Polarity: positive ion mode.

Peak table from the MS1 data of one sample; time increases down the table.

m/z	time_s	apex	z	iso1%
664.672	953	1.0e2	-	-
609.611	953	9.2e1	-	-
141.979	953	4.9e1	-	-
577.559	953	8.2e1	-	-
619.598	953	7.6e1	-	-
560.509	953	7.5e1	-	-
665.654	953	5.7e1	-	-
601.548	953	5.5e1	-	-
146.983	953	4.0e1	-	-
546.510	954	8.7e1	-	-
713.676	954	3.1e1	-	-
469.450	954	2.4e1	-	-
339.342	954	1.8e1	-	-
534.502	954	9.8e1	-	-
614.573	954	8.2e1	-	-
532.487	954	6.8e1	-	-
511.500	954	4.9e1	-	-
701.671	954	3.9e1	-	-
649.641	955	6.9e1	-	-
494.467	955	6.3e1	-	-
182.962	955	4.7e1	-	-
531.451	955	2.2e1	-	-
692.700	955	7.3e1	-	-
635.634	955	7.0e1	-	-
484.480	955	5.2e1	-	-
113.019	955	3.9e1	-	-
527.533	955	3.8e1	-	-
383.323	956	5.4e1	-	-
513.514	956	3.3e1	-	-
136.027	956	2.4e1	-	-
600.552	957	9.3e1	-	-
661.643	957	7.0e1	-	-
480.446	957	3.8e1	-	-
678.684	957	9.5e1	-	-
338.347	957	7.3e1	-	-
542.570	957	5.1e1	-	-
495.470	957	3.3e1	-	-
306.896	957	1.6e1	-	-
720.674	958	3.8e1	-	-
738.707	959	2.6e1	-	-
729.760	959	1.7e1	-	-
165.998	959	1.6e1	-	-
619.421	959	1.4e1	-	-
674.668	959	9.4e1	-	-
545.499	959	3.4e1	-	-
663.467	959	1.7e1	-	-
637.634	960	7.3e1	-	-
651.655	960	6.4e1	-	-
471.487	960	1.7e1	-	-
574.538	960	1.0e2	-	-
664.671	960	9.9e1	-	-
652.669	960	8.9e1	-	-
546.509	960	8.9e1	-	-
100.016	960	1.6e1	-	-
551.531	961	7.5e1	-	-
629.584	961	5.4e1	-	-
644.618	961	1.0e2	-	-
583.602	961	6.3e1	-	-
684.659	961	5.5e1	-	-
547.484	961	5.1e1	-	-
687.663	961	4.7e1	-	-
720.725	961	4.7e1	-	-
627.572	961	3.3e1	-	-
533.478	961	3.3e1	-	-
422.338	961	2.2e1	-	-
142.997	961	2.1e1	-	-
572.521	962	6.7e1	-	-
146.986	962	3.9e1	-	-
486.504	962	3.0e1	-	-
619.603	962	9.0e1	-	-
656.626	962	8.3e1	-	-
498.503	962	7.4e1	-	-
587.534	962	4.7e1	-	-
732.722	962	4.2e1	-	-
535.504	963	5.1e1	-	-
362.936	963	3.3e1	-	-
385.304	963	1.4e1	-	-
593.590	963	1.0e2	-	-
702.685	963	8.7e1	-	-
508.497	963	8.4e1	-	-
569.585	963	8.1e1	-	-
653.690	963	4.9e1	-	-
147.943	963	1.8e1	-	-
143.966	964	6.7e1	-	-
698.678	964	4.5e1	-	-
528.462	964	2.4e1	-	-
690.691	965	8.5e1	-	-
619.584	965	8.4e1	-	-
103.955	965	3.0e1	-	-
507.487	965	2.7e1	-	-
603.562	965	8.0e1	-	-
672.635	965	7.4e1	-	-
556.589	965	5.9e1	-	-
542.565	965	4.5e1	-	-
567.577	966	1.0e2	-	-
658.632	966	1.0e2	-	-
652.673	966	9.3e1	-	-
649.643	966	7.7e1	-	-
685.441	966	1.8e1	-	-
674.650	966	9.5e1	-	-
553.547	966	8.3e1	-	-
635.628	966	8.3e1	-	-
468.454	966	4.1e1	1	47
641.588	967	4.0e1	-	-
628.590	967	9.2e1	-	-
510.508	967	8.7e1	-	-
706.707	967	6.2e1	-	-
643.599	967	5.1e1	-	-
738.687	967	3.3e1	-	-
113.018	967	2.2e1	-	-
565.557	968	8.1e1	-	-
601.559	968	4.7e1	-	-
505.256	968	4.0e1	-	-
512.513	968	9.3e1	-	-
676.686	968	8.5e1	-	-
551.536	968	8.5e1	-	-
688.676	968	7.8e1	-	-
158.968	968	5.4e1	-	-
509.481	968	3.4e1	-	-
681.713	968	2.3e1	-	-
642.599	969	8.7e1	-	-
637.690	969	4.0e1	-	-
471.346	969	2.2e1	-	-
586.543	969	6.6e1	-	-
186.983	969	2.9e1	-	-
651.664	970	8.1e1	-	-
583.599	970	7.9e1	-	-
103.957	970	2.6e1	-	-
486.533	970	2.1e1	-	-
338.347	970	6.7e1	-	-
675.657	970	6.2e1	-	-
700.666	970	5.9e1	-	-
720.714	970	4.7e1	-	-
746.765	970	4.1e1	-	-
485.349	970	2.6e1	-	-
515.391	970	2.3e1	-	-
621.609	971	1.0e2	-	-
672.641	971	7.2e1	-	-
539.534	971	6.9e1	-	-
102.088	971	2.3e1	-	-
633.609	971	9.6e1	-	-
567.573	971	9.2e1	-	-
430.920	971	6.0e1	-	-
629.580	971	5.3e1	-	-
599.500	971	3.8e1	-	-
742.682	971	2.1e1	-	-
663.659	972	8.2e1	-	-
628.596	972	8.1e1	-	-
508.489	972	6.7e1	-	-
686.654	972	6.2e1	-	-
615.563	972	5.9e1	-	-
482.469	972	5.4e1	-	-
113.019	972	2.2e1	-	-
147.939	972	2.1e1	-	-
496.482	972	8.2e1	-	-
265.976	972	4.8e1	-	-
726.681	972	4.2e1	-	-
413.275	972	3.9e1	-	-
533.470	972	3.2e1	-	-
516.446	972	2.5e1	-	-
517.440	972	2.2e1	-	-
551.544	973	8.9e1	-	-
485.496	973	2.2e1	-	-
649.637	973	7.0e1	-	-
563.542	974	6.3e1	-	-
711.741	974	1.5e1	-	-
631.599	974	7.9e1	-	-
523.493	974	6.0e1	-	-
494.479	974	5.5e1	-	-
716.718	974	5.4e1	-	-
685.643	974	4.0e1	-	-
470.472	974	3.3e1	-	-
487.356	974	2.4e1	-	-
593.571	975	9.7e1	-	-
534.503	975	9.7e1	-	-
595.593	975	9.5e1	-	-
532.489	975	5.9e1	-	-
406.334	975	9.9e1	-	-
720.726	975	4.4e1	-	-
434.319	975	3.1e1	-	-
443.337	975	2.5e1	-	-
579.567	976	9.6e1	-	-
652.678	976	8.8e1	-	-
686.666	976	7.5e1	-	-
614.561	976	7.3e1	-	-
586.543	976	6.6e1	-	-
587.523	976	4.7e1	-	-
136.022	976	2.7e1	-	-
575.526	977	6.8e1	-	-
532.498	977	5.6e1	-	-
521.499	977	3.9e1	-	-
545.481	977	3.9e1	-	-
265.967	977	5.7e1	-	-
724.692	977	4.5e1	-	-
581.592	978	1.0e2	-	-
565.554	978	8.2e1	-	-
688.689	978	8.2e1	-	-
158.969	978	7.1e1	-	-
760.736	978	3.7e1	-	-
502.446	978	1.6e1	-	-
